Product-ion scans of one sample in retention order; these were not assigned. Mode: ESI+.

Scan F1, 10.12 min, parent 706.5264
++++ > 50 %: 563.4991 / 706.5211
+++ 20–50 %: 564.5040 / 594.4042 / 595.4077
++ 5–20 %: 177.0910 / 186.1367 / 193.1184 / 352.1388 / 418.2603 / 430.0849 / 436.2625 / 482.2736 / 565.5134 / 589.4906 / 611.4630 / 703.5009 / 704.4725

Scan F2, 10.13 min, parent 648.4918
++++ > 50 %: 559.3968 / 560.4016
+++ 20–50 %: 177.0880 / 286.1399 / 309.2133 / 337.2349 / 339.2831 / 360.2165 / 378.2236 / 629.4765 / 631.4890 / 648.4875
++ 5–20 %: 190.1223 / 294.2383 / 380.2242 / 469.3486 / 518.3828 / 645.4710

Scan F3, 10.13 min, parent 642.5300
++++ > 50 %: 177.0881 / 313.2737
+++ 20–50 %: 193.1157 / 261.2193 / 296.1858 / 314.2748 / 335.2548 / 337.2363 / 340.2936 / 507.4065
++ 5–20 %: 239.2406 / 249.1489 / 251.1713 / 260.2235 / 265.1727 / 351.2518 / 425.3084 / 573.4838

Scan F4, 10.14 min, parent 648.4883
++++ > 50 %: 177.0866 / 265.1768 / 286.1447 / 559.3929
+++ 20–50 %: 190.1238 / 193.1223 / 211.0573 / 304.1534 / 360.2144 / 378.2277 / 379.2306 / 560.4042
++ 5–20 %: 239.2400 / 258.1486 / 287.1404 / 337.2372 / 350.1556 / 469.3553

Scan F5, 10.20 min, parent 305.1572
++++ > 50 %: 305.1602
+++ 20–50 %: 303.3047
++ 5–20 %: 195.8743 / 204.8675 / 233.8972 / 236.0927 / 302.8973 / 303.1342

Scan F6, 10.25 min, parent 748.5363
++++ > 50 %: 748.5375
+++ 20–50 %: 563.5068 / 688.5106 / 689.5173
++ 5–20 %: 312.1445 / 350.1666 / 356.2468 / 474.3773 / 512.3526 / 522.3405 / 575.5040 / 604.5359 / 636.4050 / 666.5243 / 732.5857 / 733.5715 / 745.5284 / 746.7485

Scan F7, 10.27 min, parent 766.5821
++++ > 50 %: 766.5836
+++ 20–50 %: 290.2838 / 474.3767 / 748.5776
++ 5–20 %: 262.2312 / 297.1458 / 339.2879 / 355.3106 / 486.3886 / 493.3321 / 528.3563 / 552.5145 / 577.5145 / 579.5365 / 599.5059 / 734.5844 / 749.5762 / 763.7402

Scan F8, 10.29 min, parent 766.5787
++++ > 50 %: 766.5809
+++ 20–50 %: 577.5162 / 748.5712
++ 5–20 %: 273.2590 / 339.2926 / 456.3784 / 474.3828 / 495.3593 / 508.3961 / 578.5302 / 579.5316 / 601.5022 / 622.4852 / 662.5236 / 734.5730 / 749.5676 / 763.5256 / 764.7090

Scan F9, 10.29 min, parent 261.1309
++++ > 50 %: 261.1300
++ 5–20 %: 185.1054 / 207.0935 / 211.0552 / 219.1584 / 221.1057 / 233.1233 / 259.1173 / 259.1924

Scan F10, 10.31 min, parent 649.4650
++++ > 50 %: 649.4658
+++ 20–50 %: 537.3391 / 647.4562
++ 5–20 %: 213.0790 / 279.2272 / 286.1403 / 337.2715 / 339.2905 / 535.3226 / 538.3390 / 616.4896
+ ≤ 5 %: 214.0759 / 229.0741 / 261.2253 / 263.2454 / 335.2984 / 425.2155 / 615.4988

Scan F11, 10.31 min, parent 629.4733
++++ > 50 %: 629.4739
++ 5–20 %: 213.0731 / 265.1909 / 313.2767 / 317.2137
+ ≤ 5 %: 214.0750 / 214.1145 / 225.0444 / 252.1656 / 266.9956 / 286.0073 / 291.1968 / 318.2157 / 336.2622 / 355.0715 / 360.0236 / 373.2267 / 627.5590

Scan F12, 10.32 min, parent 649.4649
++++ > 50 %: 649.4643
+++ 20–50 %: 537.3424 / 647.4481
++ 5–20 %: 213.0735 / 214.0798 / 337.2773 / 339.2886 / 535.3225 / 538.3405
+ ≤ 5 %: 195.0655 / 243.2162 / 279.2290 / 335.2582 / 378.3026 / 462.2840 / 536.3167 / 587.4428 / 590.4363

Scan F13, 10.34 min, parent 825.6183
++++ > 50 %: 334.1634 / 352.1728
+++ 20–50 %: 316.1534 / 335.1638
++ 5–20 %: 270.1450 / 284.1210 / 288.1599 / 306.1696 / 332.1484 / 350.1635 / 350.1997 / 353.1806 / 370.1898 / 389.2131 / 529.3623 / 610.4825 / 755.4984 / 823.5936

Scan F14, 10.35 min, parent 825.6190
++++ > 50 %: 334.1656 / 352.1751
+++ 20–50 %: 306.1723 / 316.1568 / 335.1646 / 529.3683
++ 5–20 %: 242.1555 / 270.1509 / 288.1592 / 323.1962 / 332.1483 / 352.2192 / 353.1741 / 368.2026 / 411.2507 / 473.3047 / 768.5215 / 770.5564

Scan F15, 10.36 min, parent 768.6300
++++ > 50 %: 495.3686 / 577.5203 / 578.5195 / 766.5847
+++ 20–50 %: 213.1144 / 469.3516 / 470.3556 / 474.3772 / 496.3647 / 579.5294 / 733.5965
++ 5–20 %: 290.2852 / 509.4033 / 528.3524 / 734.6042 / 735.5898 / 749.5824 / 750.5646

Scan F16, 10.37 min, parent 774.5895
++++ > 50 %: 774.5907
++ 5–20 %: 491.3333 / 498.3785 / 512.3609 / 517.3531 / 631.5583 / 758.5934
+ ≤ 5 %: 195.0090 / 197.0777 / 227.1295 / 236.1515 / 355.0671 / 359.0287 / 391.2877 / 499.3729 / 577.5316 / 599.4912 / 759.6075

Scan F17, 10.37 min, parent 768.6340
++++ > 50 %: 213.1105 / 469.3603 / 495.3680 / 577.5206
+++ 20–50 %: 470.3492 / 474.3774 / 496.3724 / 578.5199 / 733.5933 / 734.5965 / 765.5066 / 766.5863
++ 5–20 %: 239.2394 / 265.2522 / 477.3616 / 478.3605 / 631.5496 / 749.5660

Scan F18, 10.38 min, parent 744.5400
++++ > 50 %: 744.5366
++ 5–20 %: 308.1497 / 309.1549 / 599.5004 / 600.5099 / 603.5342 / 684.5176 / 685.5148 / 742.5229
+ ≤ 5 %: 253.1099 / 265.2482 / 271.1174 / 290.1390 / 572.3917 / 601.5144 / 604.5381 / 633.4233 / 741.4972

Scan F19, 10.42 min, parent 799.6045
++++ > 50 %: 799.6069
++ 5–20 %: 213.1154 / 226.1042 / 278.2213 / 315.2187 / 340.2021 / 474.3736 / 496.3900 / 517.3538 / 519.3235 / 552.4854 / 603.5269 / 619.4639 / 710.5012 / 743.4720 / 766.5728 / 796.5717 / 797.5664

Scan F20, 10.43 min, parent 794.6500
++++ > 50 %: 791.5276 / 792.5295
++ 5–20 %: 213.1164 / 477.3572 / 495.3681 / 496.3723 / 535.2897 / 603.5297 / 759.6183
+ ≤ 5 %: 339.2885 / 509.3896 / 511.2791 / 537.2949 / 604.5405 / 615.4863 / 760.6054 / 776.5880 / 792.6362

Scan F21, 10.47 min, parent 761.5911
++++ > 50 %: 761.5916
++ 5–20 %: 505.3547 / 506.3579 / 507.3612 / 551.5082 / 573.4936 / 759.5821
+ ≤ 5 %: 176.1381 / 184.0699 / 211.0986 / 227.1342 / 313.2757 / 383.2033 / 479.3521 / 481.3521 / 483.3679 / 484.3652 / 621.4783

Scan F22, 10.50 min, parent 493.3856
++++ > 50 %: 381.2619 / 493.3857
+++ 20–50 %: 269.1320 / 382.2611
++ 5–20 %: 199.0439 / 223.1335 / 251.1359 / 270.1416 / 273.0228 / 363.1681 / 400.7899 / 433.2840 / 447.4609 / 490.4796
+ ≤ 5 %: 240.2641 / 241.0732 / 314.1690 / 381.3232

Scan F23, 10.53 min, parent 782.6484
++++ > 50 %: 184.0736 / 577.5207
+++ 20–50 %: 483.3712 / 509.3814
++ 5–20 %: 227.1259 / 239.2377 / 265.2662 / 313.2727 / 337.2774 / 484.3771 / 491.3648 / 499.3400 / 507.3840 / 510.3904 / 597.4817 / 603.5394 / 747.6174 / 748.6130

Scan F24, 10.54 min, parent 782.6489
++++ > 50 %: 184.0739 / 227.1276 / 483.3672 / 509.3853 / 577.5223
+++ 20–50 %: 228.1299 / 239.2354 / 265.2534 / 313.2682 / 484.3746 / 491.3737 / 510.3847 / 575.5140 / 578.5254 / 747.6126
++ 5–20 %: 247.2430 / 337.2735 / 748.6128

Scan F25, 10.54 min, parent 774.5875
++++ > 50 %: 774.5913
++ 5–20 %: 265.2518 / 337.2729 / 477.3584 / 479.3757 / 495.3407 / 498.3809 / 512.3585 / 631.5772 / 693.9763 / 717.5664 / 758.5936
+ ≤ 5 %: 293.1994 / 491.3610 / 493.3973 / 499.3748 / 577.5038 / 603.5373

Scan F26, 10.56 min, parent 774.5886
++++ > 50 %: 774.5919
++ 5–20 %: 195.0018 / 213.1113 / 223.0617 / 275.2001 / 299.0616 / 355.0680 / 356.0690 / 429.0944 / 467.4071 / 479.3732 / 495.3774 / 498.3797 / 512.3563 / 601.5150 / 631.5588 / 758.5776 / 759.5825

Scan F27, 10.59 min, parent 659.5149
++++ > 50 %: 656.4792 / 657.5057 / 659.5089
++ 5–20 %: 191.0679 / 201.0837 / 231.0996 / 270.0973 / 279.2499 / 369.2069 / 370.3105 / 375.2560 / 483.1247 / 541.1243 / 544.3511 / 546.3711 / 547.3752 / 551.3768 / 571.4478

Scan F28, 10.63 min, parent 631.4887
++++ > 50 %: 629.3743 / 631.4943
++ 5–20 %: 225.0427 / 265.1943 / 266.1924 / 319.2283 / 375.2446 / 629.4646 / 629.5784
+ ≤ 5 %: 169.9855 / 195.1352 / 212.1445 / 221.1309 / 224.0661 / 356.0684 / 357.3003 / 585.5425 / 587.6262

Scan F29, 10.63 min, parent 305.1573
++++ > 50 %: 305.1558
++ 5–20 %: 212.8830 / 220.8660 / 229.9017 / 233.8997 / 244.8825 / 303.1865
+ ≤ 5 %: 251.1356

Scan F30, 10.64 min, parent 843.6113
++++ > 50 %: 809.5822 / 843.6230
+++ 20–50 %: 783.5808 / 810.5952
++ 5–20 %: 211.1280 / 237.1078 / 289.1396 / 297.1973 / 425.1672 / 456.2749 / 463.3501 / 499.3549 / 553.3568 / 603.5273 / 781.6115 / 784.5997 / 787.6118 / 841.6395

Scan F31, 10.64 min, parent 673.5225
++++ > 50 %: 177.0896 / 265.1751 / 337.2336
+++ 20–50 %: 193.1185 / 338.2368 / 425.3187 / 673.5245
++ 5–20 %: 209.1541 / 266.1893 / 305.1533 / 313.2716 / 339.2406 / 353.2597 / 389.2435 / 497.3790 / 536.4819 / 670.5015 / 671.5775

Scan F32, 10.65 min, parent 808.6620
++++ > 50 %: 227.1275 / 509.3796
+++ 20–50 %: 265.2507 / 491.3719 / 507.3740 / 510.3933 / 603.5253 / 775.5991
++ 5–20 %: 228.1270 / 233.1762 / 294.2325 / 339.2878 / 531.3882 / 604.5376 / 706.5154 / 773.6351 / 806.6088 / 807.0593

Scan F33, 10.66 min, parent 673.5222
++++ > 50 %: 177.0877 / 337.2331
+++ 20–50 %: 193.1218 / 265.1781 / 338.2391
++ 5–20 %: 178.0915 / 179.1426 / 259.1114 / 266.1804 / 305.1512 / 353.2643 / 425.3164 / 497.3786 / 575.5117 / 670.4948 / 670.6254 / 671.5093 / 671.6119

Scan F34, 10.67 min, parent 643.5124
++++ > 50 %: 177.0880 / 193.1193 / 337.2352 / 497.3853
++ 5–20 %: 194.1239 / 195.1213 / 207.1039 / 209.1538 / 223.0680 / 265.1761 / 280.2603 / 293.1202 / 313.2676 / 335.2913 / 338.2339 / 353.2654 / 498.4024 / 517.3622

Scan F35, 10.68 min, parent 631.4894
++++ > 50 %: 631.4857
++ 5–20 %: 179.1723 / 265.1968 / 295.1664 / 300.0530 / 301.0637 / 319.2224 / 335.2614 / 339.3070 / 347.2260 / 349.2690 / 405.3326 / 547.2793 / 628.7708 / 629.3691 / 629.4786 / 629.5558 / 629.5855

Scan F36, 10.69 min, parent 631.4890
++++ > 50 %: 265.1927 / 631.4957
++ 5–20 %: 223.0656 / 283.0541 / 291.0694 / 301.0645 / 304.1946 / 314.2838 / 319.2260 / 335.2590 / 337.2720 / 339.2821 / 343.0104 / 356.0500 / 375.2513 / 597.5029 / 629.0970 / 629.5532

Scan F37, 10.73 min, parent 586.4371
++++ > 50 %: 474.3135
+++ 20–50 %: 418.2513 / 475.3137 / 530.3760
++ 5–20 %: 362.1821 / 476.3158 / 531.3742
+ ≤ 5 %: 282.1618 / 324.2109 / 342.2223 / 419.2522 / 420.2552 / 532.3843 / 586.4367

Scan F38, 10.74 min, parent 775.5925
++++ > 50 %: 775.5950
+++ 20–50 %: 498.3776 / 512.3501 / 773.5900
++ 5–20 %: 265.0696 / 267.0761 / 324.1527 / 355.0759 / 359.0276 / 373.2030 / 429.3181 / 499.3815 / 580.5370 / 631.5644 / 688.5098 / 759.6104 / 771.5698 / 773.5237

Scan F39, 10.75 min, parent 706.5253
++++ > 50 %: 594.3955 / 706.5198
+++ 20–50 %: 316.1899 / 358.2823 / 474.3070 / 530.3790 / 586.4352 / 704.5554
++ 5–20 %: 265.0742 / 285.0057 / 358.0706 / 413.3396 / 418.2576 / 430.3756 / 505.3909 / 531.3845 / 595.4041 / 637.4786

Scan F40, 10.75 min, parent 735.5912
++++ > 50 %: 391.2582 / 735.5829
+++ 20–50 %: 279.1374 / 392.2583 / 409.2705 / 522.3907 / 591.5441 / 592.5571 / 733.4213 / 733.5304
++ 5–20 %: 224.2027 / 363.2639 / 385.3116 / 465.3548 / 476.3652 / 523.4144 / 574.5059 / 593.5408

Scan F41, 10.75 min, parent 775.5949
++++ > 50 %: 355.0674 / 775.5887
+++ 20–50 %: 283.0788 / 285.0943 / 351.2512 / 352.2263 / 357.0704 / 359.0338 / 498.3848
++ 5–20 %: 223.0968 / 235.1750 / 327.0349 / 496.3756 / 499.3795 / 512.3562 / 513.3668 / 587.4562 / 759.5984

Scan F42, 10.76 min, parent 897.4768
++++ > 50 %: 563.2238 / 564.2322 / 619.2875 / 675.3504
+++ 20–50 %: 415.1746 / 620.2992 / 677.3587
++ 5–20 %: 205.1216 / 219.1702 / 367.2447 / 429.6558 / 457.1857 / 565.2275 / 676.3562 / 711.2607 / 731.4363 / 767.3206 / 767.3608

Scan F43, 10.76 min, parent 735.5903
++++ > 50 %: 391.2561
+++ 20–50 %: 522.3886 / 623.4431 / 732.4077
++ 5–20 %: 173.1330 / 279.1388 / 299.1495 / 392.2673 / 393.2628 / 394.3831 / 409.2679 / 493.3844 / 530.4000 / 577.5170 / 591.5624 / 623.4905 / 651.5427 / 733.5361

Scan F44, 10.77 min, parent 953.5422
++++ > 50 %: 563.2249 / 619.2889
+++ 20–50 %: 564.2238 / 675.3466 / 676.3594 / 731.4064
++ 5–20 %: 205.1082 / 323.1829 / 415.1794 / 555.0079 / 620.2933 / 622.3024 / 675.4101 / 677.3553 / 711.2806 / 712.2822 / 730.4905 / 732.4218

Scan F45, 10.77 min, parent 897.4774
++++ > 50 %: 563.2286 / 619.2916
+++ 20–50 %: 415.1713 / 564.2196 / 565.2313 / 620.2989 / 675.3625
++ 5–20 %: 353.1728 / 416.1720 / 471.2403 / 472.2458 / 676.3470 / 711.2708 / 731.3947 / 731.4284 / 768.3338 / 823.3911 / 824.6323

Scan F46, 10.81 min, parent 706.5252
++++ > 50 %: 594.3934 / 706.5308
++ 5–20 %: 194.0502 / 227.0405 / 239.2350 / 267.0029 / 285.0109 / 323.2320 / 324.1389 / 341.6510 / 361.0307 / 373.1676 / 449.1023 / 530.3850 / 533.4374 / 574.4821 / 605.4335 / 704.6648

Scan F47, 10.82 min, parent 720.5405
++++ > 50 %: 720.5396
+++ 20–50 %: 234.1667 / 385.7402 / 453.3109 / 564.4241 / 577.5174 / 608.4257 / 610.4182
++ 5–20 %: 452.3097 / 516.3383 / 547.4865 / 548.3853 / 578.5189 / 579.5201 / 603.5294 / 664.3549 / 718.4434 / 718.5256

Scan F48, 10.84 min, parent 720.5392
++++ > 50 %: 608.4169 / 720.5372
+++ 20–50 %: 609.4172
++ 5–20 %: 324.1478 / 339.2898 / 436.2865 / 452.2984 / 496.2903 / 498.3052 / 548.3787 / 548.4147 / 549.3982 / 577.5155 / 579.5331 / 603.5311 / 607.3828 / 625.5309 / 718.5356

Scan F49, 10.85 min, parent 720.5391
++++ > 50 %: 720.5399
+++ 20–50 %: 608.4189
++ 5–20 %: 260.1285 / 436.2720 / 452.3036 / 496.2910 / 497.3045 / 549.3872 / 564.4359 / 603.5400 / 607.3958 / 609.4211 / 610.4205
+ ≤ 5 %: 324.1528 / 421.1297 / 451.3413 / 660.5193 / 678.5370

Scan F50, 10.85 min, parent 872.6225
++++ > 50 %: 872.6204
++ 5–20 %: 227.1301 / 277.2126 / 325.1382 / 363.1552 / 395.2366 / 761.5004 / 795.6204 / 809.6345 / 812.5862 / 869.6432 / 870.6013 / 870.7435
+ ≤ 5 %: 290.1677 / 416.2632 / 435.2290 / 455.2402 / 582.3510

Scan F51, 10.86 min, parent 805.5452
++++ > 50 %: 805.5392
++ 5–20 %: 227.1300 / 265.2454 / 335.1762 / 491.3367 / 525.3018 / 535.9658 / 549.3116 / 599.4996 / 619.4617 / 621.4878 / 640.5085 / 652.4777 / 653.4935 / 743.4734 / 801.6066 / 802.6569 / 803.4386

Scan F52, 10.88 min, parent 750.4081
++++ > 50 %: 709.3809
+++ 20–50 %: 710.3845 / 711.3810 / 734.5952
++ 5–20 %: 474.3808 / 712.3849 / 735.5929
+ ≤ 5 %: 339.2865 / 496.3650 / 713.3801 / 736.5943 / 748.5661

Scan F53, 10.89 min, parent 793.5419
++++ > 50 %: 793.5460
+++ 20–50 %: 227.1295 / 789.6136
++ 5–20 %: 193.1578 / 492.3683 / 493.3797 / 494.3849 / 509.3838 / 510.3860 / 511.2878 / 537.3094 / 603.5246 / 604.5465 / 605.5607 / 709.3842 / 733.5302 / 790.5881 / 791.5800

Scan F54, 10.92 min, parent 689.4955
++++ > 50 %: 689.4972
+++ 20–50 %: 577.3685
++ 5–20 %: 239.0546 / 239.2340 / 241.0599 / 259.0752 / 268.1190 / 279.2463 / 331.2766 / 412.3224 / 414.2915 / 431.3856 / 466.2538 / 579.3992 / 687.5059 / 687.6503
+ ≤ 5 %: 573.4846 / 686.5608

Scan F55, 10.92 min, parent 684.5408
++++ > 50 %: 239.0522
+++ 20–50 %: 221.0461
++ 5–20 %: 178.1014 / 193.0490 / 194.0576 / 195.0277 / 207.1005 / 223.0575 / 247.1710 / 257.0709 / 282.2788 / 296.1157 / 301.2968 / 313.1266 / 382.1484 / 515.4523 / 563.5092 / 635.4725

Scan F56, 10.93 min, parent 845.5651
++++ > 50 %: 809.5865
+++ 20–50 %: 810.5931 / 843.6229
++ 5–20 %: 291.1689 / 359.0995 / 367.1481 / 410.2584 / 505.3539 / 553.3536 / 555.3210 / 565.3081 / 566.3265 / 603.5223 / 703.5574 / 787.6119 / 789.6155 / 808.0115 / 811.5885

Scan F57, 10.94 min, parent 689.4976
++++ > 50 %: 689.4969
+++ 20–50 %: 577.3738
++ 5–20 %: 241.0617 / 269.1512 / 281.1545 / 465.2446 / 466.2677 / 578.3809 / 686.5343
+ ≤ 5 %: 221.0494 / 275.2098 / 295.1048 / 297.1300 / 319.1880 / 537.4971 / 571.4739 / 575.4950 / 610.5145

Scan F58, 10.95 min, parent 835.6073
++++ > 50 %: 835.6029
+++ 20–50 %: 553.3547
++ 5–20 %: 233.0717 / 291.1607 / 305.0198 / 327.0765 / 344.9751 / 400.1259 / 424.2306 / 425.1554 / 477.2838 / 493.3873 / 539.3894 / 555.3690 / 649.4769 / 743.4914 / 773.7155 / 798.5962

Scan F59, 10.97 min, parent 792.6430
++++ > 50 %: 509.3842 / 788.6083
+++ 20–50 %: 227.1290 / 491.3799 / 510.3895 / 603.5292 / 789.6079 / 790.5853
++ 5–20 %: 228.1352 / 247.2419 / 307.2754 / 317.2492 / 339.2844 / 435.3589 / 492.3810 / 605.5424 / 618.4398 / 773.6151

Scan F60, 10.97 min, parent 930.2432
++++ > 50 %: 355.0723 / 356.0716 / 357.0691 / 361.0234
+++ 20–50 %: 223.0588 / 282.0643 / 283.0471 / 287.0071 / 299.0616 / 301.0632 / 358.0704 / 359.0284 / 371.1022 / 372.1047 / 373.0957 / 429.0858 / 430.0920 / 431.0975

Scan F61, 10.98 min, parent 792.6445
++++ > 50 %: 227.1284 / 509.3825
+++ 20–50 %: 491.3696 / 510.3865 / 549.4916 / 603.5405 / 604.5469 / 773.6396 / 788.5964 / 789.5994 / 790.5845
++ 5–20 %: 228.1268 / 281.1143 / 355.1760 / 511.3918 / 521.3912 / 710.3859 / 789.5474

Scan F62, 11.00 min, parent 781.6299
++++ > 50 %: 290.1385 / 336.1460 / 509.3828
+++ 20–50 %: 184.0738 / 227.1301 / 244.1346 / 245.1456 / 246.1491 / 316.1151 / 317.2039 / 334.1384 / 483.3691 / 578.5342 / 613.4847 / 732.5731
++ 5–20 %: 318.1330 / 351.1542 / 491.3734

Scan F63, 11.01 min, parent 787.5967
++++ > 50 %: 787.5955
+++ 20–50 %: 784.5737 / 785.5735
++ 5–20 %: 195.0065 / 207.1025 / 211.0928 / 279.0860 / 281.1008 / 491.3706 / 493.3824 / 509.3803 / 531.3561 / 674.4695 / 783.5687 / 786.0361
+ ≤ 5 %: 339.2929 / 348.1852 / 675.4567

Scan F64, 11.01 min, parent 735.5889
++++ > 50 %: 391.2577
+++ 20–50 %: 409.2700 / 521.3960 / 735.5880
++ 5–20 %: 279.1373 / 280.1322 / 392.2663 / 410.2686 / 493.4021 / 497.2665 / 497.3096 / 522.3979 / 573.4941 / 591.5452 / 592.5409 / 624.4766 / 651.5281 / 733.4511

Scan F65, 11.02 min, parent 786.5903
++++ > 50 %: 786.5865
+++ 20–50 %: 783.5762 / 784.5730
++ 5–20 %: 672.4457 / 674.4568
+ ≤ 5 %: 245.1470 / 247.1469 / 281.1032 / 317.2095 / 318.2116 / 336.1468 / 393.2109 / 489.3604 / 491.3704 / 510.3865 / 531.3780 / 577.5070 / 645.0245

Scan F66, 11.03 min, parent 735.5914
++++ > 50 %: 391.2638 / 521.3954
+++ 20–50 %: 392.2688 / 409.2673 / 498.2792 / 591.5299 / 623.4568 / 651.5301 / 733.5165 / 735.5916
++ 5–20 %: 279.1319 / 410.2704 / 494.3960 / 497.2724 / 522.3846 / 615.4740 / 702.5870 / 733.6036

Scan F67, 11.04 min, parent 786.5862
++++ > 50 %: 784.5712 / 786.5882
+++ 20–50 %: 783.5783
++ 5–20 %: 281.0998 / 489.3474 / 491.3665 / 674.4682
+ ≤ 5 %: 227.1265 / 336.1500 / 339.2893 / 345.1122 / 505.3732 / 575.4993 / 577.5193 / 675.4525 / 701.5004 / 784.5020 / 784.6967

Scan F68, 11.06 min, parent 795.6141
++++ > 50 %: 795.6128
++ 5–20 %: 196.0115 / 235.1060 / 261.2289 / 317.2570 / 474.3795 / 491.3783 / 492.3763 / 513.3520 / 521.3715 / 551.5013 / 603.5295 / 605.5363 / 622.3934 / 709.4969 / 766.6010 / 792.5691 / 793.5518

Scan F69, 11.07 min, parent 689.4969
++++ > 50 %: 689.4960
+++ 20–50 %: 577.3722
++ 5–20 %: 223.0603 / 241.0709 / 578.3842 / 579.3864
+ ≤ 5 %: 179.0797 / 195.0635 / 197.0751 / 215.0748 / 242.0722 / 377.2108 / 465.2573 / 577.3101 / 580.3773 / 686.4376 / 687.4030 / 687.5220

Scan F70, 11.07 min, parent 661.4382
++++ > 50 %: 549.3112 / 605.3770 / 661.4384
+++ 20–50 %: 493.2512 / 550.3218 / 606.3782 / 659.5173
++ 5–20 %: 227.2138 / 384.1419 / 437.1983 / 473.3982 / 494.2497 / 511.2591 / 549.5422 / 551.3217 / 605.6666 / 607.3796 / 616.4028

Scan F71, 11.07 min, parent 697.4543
++++ > 50 %: 639.4996 / 640.5021
+++ 20–50 %: 641.5067
++ 5–20 %: 199.1473 / 269.1963 / 279.2736 / 307.2499 / 325.2117 / 385.0951 / 403.3815 / 597.5065 / 597.5689 / 600.5308 / 637.3236 / 649.4183 / 678.6298 / 693.5873 / 695.6056

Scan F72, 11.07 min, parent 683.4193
++++ > 50 %: 683.4186
+++ 20–50 %: 239.0547
++ 5–20 %: 193.0481 / 195.0644 / 221.0448 / 223.0612 / 241.0695 / 607.3838 / 613.4751
+ ≤ 5 %: 177.0637 / 279.2607 / 295.1177 / 347.3037 / 441.2299 / 495.2604 / 563.4940 / 608.4014 / 663.4441

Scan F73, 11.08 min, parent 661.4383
++++ > 50 %: 549.3138 / 605.3782
+++ 20–50 %: 493.2502 / 550.3206 / 606.3809 / 659.5391 / 661.4416
++ 5–20 %: 324.1533 / 393.2487 / 438.1909 / 494.2484 / 495.2641 / 496.8621 / 523.2642 / 551.3260 / 607.3866 / 659.5026 / 659.6352

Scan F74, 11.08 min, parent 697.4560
++++ > 50 %: 639.4928
+++ 20–50 %: 640.5027
++ 5–20 %: 235.0704 / 249.1823 / 279.1904 / 287.1628 / 406.3167 / 433.3111 / 465.3551 / 575.5018 / 578.5078 / 596.9765 / 601.5018 / 613.4866 / 683.4186 / 694.6447 / 695.5046 / 695.5923

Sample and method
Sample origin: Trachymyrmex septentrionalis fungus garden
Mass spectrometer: maXis
Sample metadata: material: fungus garden; method: C18 reversed phase, ESI, maXis Q-TOF; extract: dichloromethane/methanol
Project: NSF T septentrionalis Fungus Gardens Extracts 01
